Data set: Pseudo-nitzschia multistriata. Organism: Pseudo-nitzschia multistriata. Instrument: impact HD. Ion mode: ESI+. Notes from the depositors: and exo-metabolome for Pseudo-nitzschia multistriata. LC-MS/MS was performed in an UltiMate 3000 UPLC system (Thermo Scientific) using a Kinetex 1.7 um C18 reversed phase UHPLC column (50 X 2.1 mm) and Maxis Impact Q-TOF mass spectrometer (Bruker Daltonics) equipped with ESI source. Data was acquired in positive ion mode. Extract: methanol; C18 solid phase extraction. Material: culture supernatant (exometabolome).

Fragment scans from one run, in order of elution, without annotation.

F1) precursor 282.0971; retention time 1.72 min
110.0307  27 / 111.0329  3 / 122.0321  6 / 123.0417  100 / 124.0498  53 / 125.0530  6 / 137.0468  11 / 144.0143  4 / 147.0580  8 / 148.0599  4 / 165.0477  4 / 204.0868  8 / 221.1149  13 / 223.0828  4 / 249.1165  5 / 253.0919  15

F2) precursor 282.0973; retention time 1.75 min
82.0070  5 / 110.0318  65 / 122.0328  14 / 123.0417  100 / 124.0492  79 / 125.0529  8 / 137.0465  15 / 139.0632  4 / 144.0146  9 / 147.0556  5 / 148.0600  5 / 167.0661  4 / 204.0853  4 / 221.1166  17 / 253.0910  18 / 254.0938  4 / 263.1198  4 / 280.1728  6

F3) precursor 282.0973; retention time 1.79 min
82.0065  3 / 110.0314  50 / 111.0338  3 / 122.0353  6 / 123.0415  100 / 124.0488  58 / 135.0456  4 / 137.0483  14 / 144.0112  6 / 148.0475  3 / 149.0636  3 / 204.0883  6 / 221.1156  14 / 249.1104  3 / 253.0923  17 / 280.1718  7

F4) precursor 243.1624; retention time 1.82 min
81.0237  15 / 84.9846  8 / 98.9336  7 / 102.0497  100 / 103.0540  9 / 105.0302  7 / 118.9058  16 / 123.0454  6 / 123.0796  33 / 128.0718  14 / 131.9382  12 / 136.9178  15 / 176.9505  7 / 184.1388  12 / 185.0591  7 / 194.9654  6 / 196.1087  6 / 227.0561  7

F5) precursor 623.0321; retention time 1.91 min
287.9307  4 / 289.9261  6 / 329.9443  4 / 331.9397  9 / 351.9471  7 / 353.9424  4 / 393.9609  18 / 413.9681  10 / 415.9637  12 / 455.9812  15 / 457.9772  4 / 475.9882  19 / 477.9843  33 / 540.0031  81 / 541.0059  12 / 558.0156  29 / 559.0156  4 / 623.0325  100

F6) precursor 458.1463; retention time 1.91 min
110.0335  6 / 122.0345  41 / 123.0418  19 / 124.0481  6 / 139.0640  7 / 167.0628  7 / 219.0977  6 / 221.1162  6 / 251.0758  10 / 253.0914  49 / 254.0968  8 / 281.0887  100 / 282.0954  11 / 283.0828  9 / 314.0731  46 / 315.0773  27 / 316.0706  9 / 458.1438  20

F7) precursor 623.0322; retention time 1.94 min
287.9303  3 / 289.9263  4 / 331.9397  8 / 351.9473  7 / 353.9431  3 / 373.9551  4 / 393.9604  17 / 413.9677  10 / 415.9648  12 / 455.9811  15 / 457.9766  5 / 475.9867  18 / 477.9832  31 / 478.9849  4 / 540.0027  83 / 541.0052  11 / 558.0140  28 / 623.0315  100

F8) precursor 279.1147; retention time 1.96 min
80.9980  4 / 110.0314  30 / 122.0329  7 / 123.0414  55 / 124.0496  22 / 135.0453  4 / 137.0462  6 / 139.0622  7 / 144.0135  14 / 147.0578  100 / 148.0594  6 / 162.0570  3 / 165.0475  4 / 186.0737  4 / 204.0872  6 / 216.0798  3 / 233.1100  4 / 253.0938  6

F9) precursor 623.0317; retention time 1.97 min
289.9257  6 / 331.9393  10 / 351.9473  8 / 373.9532  4 / 393.9607  18 / 395.9557  4 / 413.9685  12 / 415.9632  12 / 455.9805  16 / 457.9767  5 / 475.9884  18 / 477.9833  30 / 478.9831  4 / 540.0031  86 / 541.0060  9 / 558.0146  28 / 559.0173  3 / 623.0317  100

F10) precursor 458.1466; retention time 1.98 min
110.0318  8 / 122.0339  43 / 123.0424  22 / 139.0603  7 / 219.0983  5 / 221.1172  7 / 251.0732  6 / 253.0905  57 / 254.0930  12 / 263.0790  6 / 281.0893  100 / 282.0924  20 / 283.0861  13 / 314.0721  43 / 315.0790  27 / 316.0789  16 / 317.0764  6 / 458.1472  28

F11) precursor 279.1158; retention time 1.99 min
80.9979  4 / 82.0103  3 / 110.0310  21 / 122.0321  3 / 123.0419  54 / 124.0499  20 / 132.0309  3 / 137.0478  8 / 139.0642  4 / 144.0120  7 / 147.0585  100 / 148.0589  5 / 149.0633  4 / 169.9025  3 / 186.0698  3 / 221.1166  5

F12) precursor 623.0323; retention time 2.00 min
289.9253  4 / 291.9224  4 / 331.9390  9 / 351.9498  7 / 353.9433  4 / 373.9533  4 / 393.9604  17 / 413.9692  12 / 415.9638  10 / 455.9810  16 / 457.9769  6 / 475.9880  19 / 477.9843  31 / 540.0038  89 / 541.0056  10 / 558.0157  30 / 559.0185  4 / 623.0327  100

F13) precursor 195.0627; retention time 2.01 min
72.8884  5 / 95.0068  8 / 105.0029  8 / 107.0079  13 / 110.0312  14 / 119.0451  5 / 123.0040  15 / 132.9237  15 / 133.0681  7 / 135.0451  5 / 138.0315  100 / 139.0331  6 / 150.9365  37 / 151.0081  15 / 167.0027  5 / 168.9463  15 / 174.9505  8 / 195.0616  28

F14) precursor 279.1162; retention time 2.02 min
82.0055  6 / 110.0310  26 / 122.0334  6 / 123.0421  57 / 124.0491  33 / 137.0483  7 / 139.0665  3 / 144.0126  6 / 147.0589  100 / 148.0582  7 / 148.9919  5 / 159.0506  4 / 161.0463  3 / 163.0652  4 / 204.0866  4 / 219.0375  3 / 221.1181  7 / 253.0921  8

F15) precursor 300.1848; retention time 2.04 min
89.0158  34 / 105.0312  15 / 110.0312  100 / 111.0347  10 / 121.0654  9 / 122.0343  35 / 123.0414  76 / 124.0483  34 / 133.0503  24 / 137.0503  15 / 144.0123  33 / 147.0822  8 / 163.0651  15 / 197.0565  10 / 221.1187  9 / 223.0777  9 / 253.0908  37 / 281.0895  45

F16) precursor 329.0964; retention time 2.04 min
89.0167  9 / 106.9588  14 / 110.0327  59 / 122.0335  44 / 123.0415  100 / 124.0483  17 / 137.0490  25 / 139.0622  19 / 144.0149  12 / 149.0287  10 / 167.0646  18 / 172.0661  9 / 174.0665  14 / 191.1022  24 / 221.1155  15 / 253.0922  12 / 327.1684  10 / 329.0952  30

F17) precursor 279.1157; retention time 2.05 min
82.0070  3 / 110.0320  31 / 122.0332  9 / 123.0416  60 / 124.0499  29 / 137.0457  8 / 139.0638  7 / 144.0142  8 / 147.0584  100 / 148.0618  10 / 191.0561  3 / 204.0883  4 / 221.1168  4 / 253.0892  6

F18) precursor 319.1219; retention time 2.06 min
81.0244  5 / 98.0184  5 / 102.0519  6 / 106.0276  5 / 108.0423  7 / 110.0319  6 / 111.0025  6 / 122.0333  14 / 123.0424  23 / 124.0468  6 / 140.0407  5 / 144.0153  5 / 149.0724  6 / 186.0647  7 / 261.1099  36 / 303.1262  47 / 317.1365  9 / 319.1223  100

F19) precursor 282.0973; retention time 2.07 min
89.0158  3 / 110.0317  45 / 111.0349  3 / 122.0327  6 / 123.0415  100 / 124.0495  61 / 125.0532  4 / 133.0502  3 / 137.0471  12 / 139.0638  5 / 144.0137  6 / 147.0571  4 / 148.0636  4 / 204.0871  8 / 221.1161  16 / 223.0765  4 / 253.0918  20 / 254.0956  3

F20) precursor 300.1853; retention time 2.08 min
89.0155  17 / 93.0271  9 / 110.0314  85 / 111.0376  9 / 122.0332  28 / 123.0411  100 / 124.0489  40 / 133.0492  19 / 137.0475  7 / 139.0632  7 / 144.0144  21 / 163.0694  8 / 174.0723  7 / 195.0309  7 / 223.0792  8 / 253.0918  28 / 281.0871  36 / 282.0899  9

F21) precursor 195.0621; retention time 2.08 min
72.8913  5 / 91.0117  3 / 95.0063  4 / 105.0001  6 / 107.0078  7 / 110.0323  24 / 111.0149  3 / 120.0378  3 / 123.0045  5 / 132.9225  6 / 134.0231  3 / 138.0314  100 / 139.0309  6 / 150.9350  15 / 151.0132  9 / 152.0433  4 / 168.9528  3 / 195.0619  34

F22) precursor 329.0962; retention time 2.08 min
95.0064  7 / 98.9405  10 / 110.0317  52 / 122.0333  49 / 123.0420  100 / 124.0472  20 / 137.0469  24 / 139.0625  10 / 144.0133  19 / 167.0607  10 / 170.0467  14 / 177.0836  7 / 191.1023  22 / 221.1176  12 / 249.1133  10 / 253.0914  31 / 281.0894  16 / 329.0958  27

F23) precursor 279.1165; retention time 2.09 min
110.0315  24 / 122.0343  5 / 123.0415  43 / 124.0495  29 / 137.0468  6 / 144.0144  7 / 147.0582  100 / 148.0617  10 / 204.0869  3 / 221.1166  4 / 253.0910  5

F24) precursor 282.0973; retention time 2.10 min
89.0163  3 / 110.0317  42 / 122.0342  7 / 123.0415  100 / 124.0493  60 / 125.0523  3 / 137.0473  13 / 139.0635  6 / 144.0139  8 / 147.0578  6 / 148.0607  5 / 204.0876  6 / 221.1161  16 / 223.0786  4 / 253.0915  21

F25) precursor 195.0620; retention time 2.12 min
83.0155  6 / 95.0065  4 / 107.0088  5 / 108.9991  12 / 110.0318  28 / 123.0060  9 / 138.0311  100 / 139.0330  7 / 150.9370  12 / 151.0067  8 / 168.9503  4 / 195.0597  35

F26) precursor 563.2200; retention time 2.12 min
110.0312  38 / 122.0341  34 / 123.0417  79 / 124.0492  100 / 125.0522  9 / 221.1149  16 / 233.0625  9 / 249.1199  11 / 251.0716  7 / 253.0910  20 / 254.0959  10 / 263.0788  22 / 264.0842  27 / 265.0909  11 / 281.0909  9 / 283.1045  16 / 545.2117  9 / 563.2194  21

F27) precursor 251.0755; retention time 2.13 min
135.0316  4 / 152.0077  4 / 165.0169  3 / 178.0140  3 / 179.0223  44 / 180.0267  5 / 183.0304  15 / 192.0318  19 / 210.0448  100 / 211.0479  9 / 212.0407  4 / 219.0455  3 / 220.0538  62 / 221.0572  7 / 234.0486  4 / 251.0760  64

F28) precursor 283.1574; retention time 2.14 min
82.0069  6 / 89.0162  5 / 107.0196  4 / 110.0313  55 / 111.0340  4 / 122.0335  7 / 123.0418  100 / 124.0490  58 / 125.0512  4 / 137.0470  14 / 139.0632  4 / 144.0141  13 / 204.0885  7 / 221.1169  10 / 223.0771  3 / 253.0919  11 / 281.0895  4

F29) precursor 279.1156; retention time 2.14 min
110.0316  11 / 123.0413  18 / 124.0495  9 / 147.0583  100 / 148.0611  9

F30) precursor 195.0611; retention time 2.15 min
108.9993  4 / 110.0318  17 / 123.0047  8 / 138.0314  100 / 139.0346  7 / 150.9360  5 / 151.0103  5 / 195.0616  29

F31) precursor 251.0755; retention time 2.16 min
152.0077  4 / 165.0175  4 / 178.0143  4 / 179.0223  42 / 180.0267  5 / 183.0303  15 / 192.0321  19 / 210.0447  100 / 211.0476  10 / 212.0418  3 / 220.0538  61 / 221.0573  6 / 234.0475  3 / 251.0754  63

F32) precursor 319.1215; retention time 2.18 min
102.0497  5 / 110.0312  2 / 120.0422  2 / 122.0339  3 / 123.0411  3 / 132.0076  2 / 139.0605  1 / 148.0784  1 / 261.1112  39 / 262.1142  3 / 303.1238  3 / 317.1381  1 / 319.1218  100

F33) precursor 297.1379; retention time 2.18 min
80.9988  15 / 82.0063  13 / 89.0153  23 / 102.9983  26 / 110.0314  85 / 122.0338  46 / 123.0418  100 / 124.0491  69 / 133.0495  11 / 137.0480  28 / 139.0647  12 / 144.0141  36 / 165.0459  19 / 167.0625  23 / 207.0988  11 / 237.1120  28 / 253.0915  35 / 281.0893  38

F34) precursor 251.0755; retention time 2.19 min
135.0316  4 / 152.0066  5 / 165.0184  4 / 178.0145  3 / 179.0224  48 / 180.0266  6 / 183.0304  15 / 192.0322  22 / 210.0447  100 / 211.0468  8 / 220.0538  67 / 221.0572  7 / 234.0482  4 / 251.0754  60

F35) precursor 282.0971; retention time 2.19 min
110.0314  44 / 122.0336  6 / 123.0415  100 / 124.0493  60 / 125.0529  4 / 137.0478  12 / 139.0631  5 / 144.0141  8 / 204.0869  7 / 221.1156  16 / 223.0775  3 / 249.1122  3 / 253.0915  20

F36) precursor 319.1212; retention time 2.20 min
84.0355  19 / 102.0506  31 / 103.0539  19 / 110.0313  35 / 112.0480  16 / 120.0429  38 / 122.0329  34 / 123.0412  60 / 124.0499  22 / 124.0833  22 / 132.0083  40 / 145.0679  19 / 158.0623  16 / 162.0613  18 / 261.1105  44 / 303.1249  23 / 317.1383  23 / 319.1212  100

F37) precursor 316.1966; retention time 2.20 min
81.0246  16 / 84.0354  15 / 86.0509  11 / 102.0500  100 / 110.0308  67 / 115.0000  18 / 122.0338  29 / 123.0413  40 / 123.0795  43 / 128.0701  17 / 132.0099  16 / 139.0633  10 / 144.0138  20 / 163.0670  13 / 251.0778  12 / 253.0908  44 / 281.0877  40 / 316.1924  15

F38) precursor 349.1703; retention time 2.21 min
110.0314  3 / 113.9974  7 / 120.0420  2 / 122.0340  7 / 123.0415  6 / 124.0469  2 / 137.0473  2 / 158.0493  6 / 159.0502  1 / 160.0114  19 / 161.0134  2 / 167.0624  2 / 175.0880  2 / 191.0530  2 / 218.0790  3 / 243.1165  1 / 347.1576  4 / 349.1703  100

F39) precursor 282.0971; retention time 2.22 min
110.0314  48 / 111.0346  3 / 122.0333  12 / 123.0417  100 / 124.0493  59 / 125.0530  5 / 137.0478  13 / 139.0626  5 / 144.0136  8 / 204.0879  6 / 221.1169  14 / 223.0785  4 / 249.1139  4 / 253.0917  20 / 254.0948  3

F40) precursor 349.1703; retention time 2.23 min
80.9981  1 / 86.0515  1 / 110.0315  2 / 113.9975  6 / 122.0337  3 / 123.0415  4 / 124.0464  1 / 128.0349  1 / 132.0306  1 / 136.0385  1 / 158.0500  4 / 160.0117  11 / 161.0140  1 / 167.0621  1 / 175.0873  1 / 191.0562  1 / 347.1562  2 / 349.1710  100

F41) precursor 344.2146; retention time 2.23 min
81.0239  7 / 86.0506  14 / 89.0160  100 / 104.0295  12 / 110.0308  16 / 120.0424  17 / 122.0339  29 / 123.0393  26 / 131.0338  6 / 133.0504  87 / 134.0543  9 / 139.0604  8 / 159.0595  10 / 159.0872  6 / 175.0849  9 / 177.0830  27 / 250.1205  7 / 342.1945  13

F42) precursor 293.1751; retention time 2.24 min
91.0104  11 / 102.0502  35 / 122.0338  100 / 123.0412  30 / 123.0796  29 / 124.0494  15 / 132.0479  15 / 136.0282  14 / 145.0156  30 / 157.0719  11 / 162.0709  27 / 202.0818  63 / 203.0917  11 / 230.0945  21 / 274.1095  15 / 291.1294  27 / 291.1549  21 / 293.1793  52

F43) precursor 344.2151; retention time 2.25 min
84.0363  5 / 86.9991  5 / 89.0157  100 / 110.0307  7 / 120.0424  7 / 122.0342  9 / 123.0411  16 / 124.0486  6 / 129.0668  5 / 133.0503  90 / 134.0536  6 / 137.0459  5 / 139.0404  6 / 167.0609  5 / 175.0882  5 / 177.0836  20 / 327.1871  11 / 342.1565  6

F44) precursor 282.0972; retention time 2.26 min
110.0314  53 / 122.0340  5 / 123.0418  100 / 124.0493  65 / 125.0527  5 / 137.0476  11 / 139.0627  4 / 144.0128  6 / 204.0875  7 / 221.1158  13 / 223.0784  6 / 253.0927  20 / 280.1729  3

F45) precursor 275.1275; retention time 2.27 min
81.0256  5 / 105.0294  5 / 110.0317  13 / 120.0418  7 / 122.0230  8 / 123.0424  5 / 136.0401  7 / 152.0736  5 / 160.0468  5 / 173.0761  5 / 174.0626  4 / 203.0964  5 / 211.0584  4 / 216.1111  5 / 256.1108  5 / 258.0906  5 / 273.1073  10 / 275.1287  100

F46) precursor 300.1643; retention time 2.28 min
79.0080  9 / 81.0239  20 / 83.9992  54 / 91.0109  34 / 93.0269  78 / 94.0303  9 / 95.0060  10 / 95.0427  55 / 102.0137  28 / 105.0291  15 / 107.0450  100 / 108.0482  9 / 109.0619  9 / 110.0313  27 / 123.0420  11 / 130.0139  69 / 135.0814  18 / 148.0275  54

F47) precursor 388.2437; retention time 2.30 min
86.0506  5 / 87.0004  7 / 89.0155  92 / 110.0312  9 / 122.0340  14 / 123.0413  12 / 133.0500  100 / 134.0535  5 / 139.0399  6 / 173.0993  8 / 177.0832  34 / 221.1135  5 / 253.0909  5 / 281.0902  9 / 282.0941  5 / 283.1585  6 / 371.2180  13 / 386.2185  6

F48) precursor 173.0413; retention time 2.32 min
95.0062  5 / 104.0085  38 / 105.0061  3 / 128.0130  31 / 145.0426  8 / 155.0284  100 / 156.0322  9 / 173.0414  21

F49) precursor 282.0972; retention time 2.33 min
89.0151  7 / 105.0291  6 / 110.0315  50 / 123.0414  100 / 124.0494  58 / 133.0515  6 / 137.0477  14 / 144.0147  8 / 160.0440  7 / 161.0640  6 / 163.0811  7 / 178.0562  8 / 204.0867  9 / 205.0939  6 / 221.1155  17 / 223.0780  7 / 253.0916  18 / 280.1368  6

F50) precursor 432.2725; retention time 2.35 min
86.0517  5 / 87.0003  4 / 89.0159  73 / 90.0187  3 / 107.0302  4 / 110.0331  5 / 120.0434  3 / 122.0334  28 / 123.0414  9 / 124.0491  8 / 133.0503  100 / 134.0538  7 / 139.0400  3 / 167.0620  4 / 177.0832  26 / 221.1145  7 / 415.2476  11 / 430.2191  4

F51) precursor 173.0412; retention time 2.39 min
95.0059  3 / 104.0084  39 / 105.0078  5 / 128.0132  37 / 145.0421  9 / 155.0284  100 / 156.0315  16 / 173.0412  24

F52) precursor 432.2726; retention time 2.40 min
110.0312  29 / 120.0434  19 / 122.0338  100 / 123.0421  58 / 124.0490  33 / 136.0394  12 / 149.0603  11 / 167.0624  21 / 171.1196  12 / 199.1180  12 / 237.0984  17 / 249.1112  11 / 253.0917  18 / 265.0932  34 / 281.0926  13 / 415.1690  14 / 430.2126  11 / 430.2412  12

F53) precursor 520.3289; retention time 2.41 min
86.0513  5 / 86.9996  7 / 89.0155  67 / 110.0320  9 / 120.0412  5 / 122.0336  17 / 123.0424  15 / 124.0502  23 / 131.0350  6 / 133.0503  100 / 134.0543  9 / 139.0405  8 / 157.0556  11 / 177.0838  38 / 221.1145  9 / 253.0915  7 / 289.1489  5 / 503.3022  9

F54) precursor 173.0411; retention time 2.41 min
104.0083  38 / 105.0062  5 / 128.0130  35 / 145.0417  7 / 155.0283  100 / 156.0320  11 / 173.0413  20

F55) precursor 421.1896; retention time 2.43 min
122.0337  20 / 123.0415  11 / 124.0488  4 / 204.0885  5 / 221.1160  31 / 222.1188  4 / 249.1142  100 / 250.1171  13

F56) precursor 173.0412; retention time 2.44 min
104.0084  35 / 105.0079  4 / 128.0130  28 / 129.0159  4 / 145.0427  12 / 155.0282  100 / 156.0313  11 / 173.0414  25

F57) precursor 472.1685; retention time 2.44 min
104.0299  8 / 107.0094  6 / 113.9983  9 / 122.0427  15 / 150.0444  8 / 160.0115  38 / 164.0395  12 / 191.0551  5 / 209.1383  6 / 210.1247  8 / 229.0409  13 / 257.0396  7 / 295.1129  100 / 296.1159  16 / 351.0887  5 / 435.3265  7 / 453.3379  19 / 454.3420  8

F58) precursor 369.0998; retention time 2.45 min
86.9818  9 / 99.9973  16 / 107.0091  23 / 110.0309  7 / 113.9983  38 / 122.0342  12 / 123.0424  9 / 128.0163  100 / 129.0193  6 / 136.9990  7 / 146.0293  7 / 160.0114  96 / 173.0409  9 / 174.0299  50 / 193.0701  39 / 229.0435  8 / 279.0985  21 / 325.1070  9

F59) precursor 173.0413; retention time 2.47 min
104.0086  36 / 105.0088  4 / 128.0129  32 / 129.0155  4 / 145.0426  8 / 155.0284  100 / 156.0313  12 / 173.0415  22

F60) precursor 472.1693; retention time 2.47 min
104.0291  6 / 107.0085  4 / 113.9982  8 / 122.0424  12 / 160.0116  34 / 164.0398  9 / 173.0414  4 / 183.0121  4 / 191.0549  6 / 192.0377  3 / 211.0274  4 / 213.0457  3 / 229.0418  10 / 257.0411  7 / 295.1120  100 / 296.1153  16 / 333.0765  3 / 351.0893  5
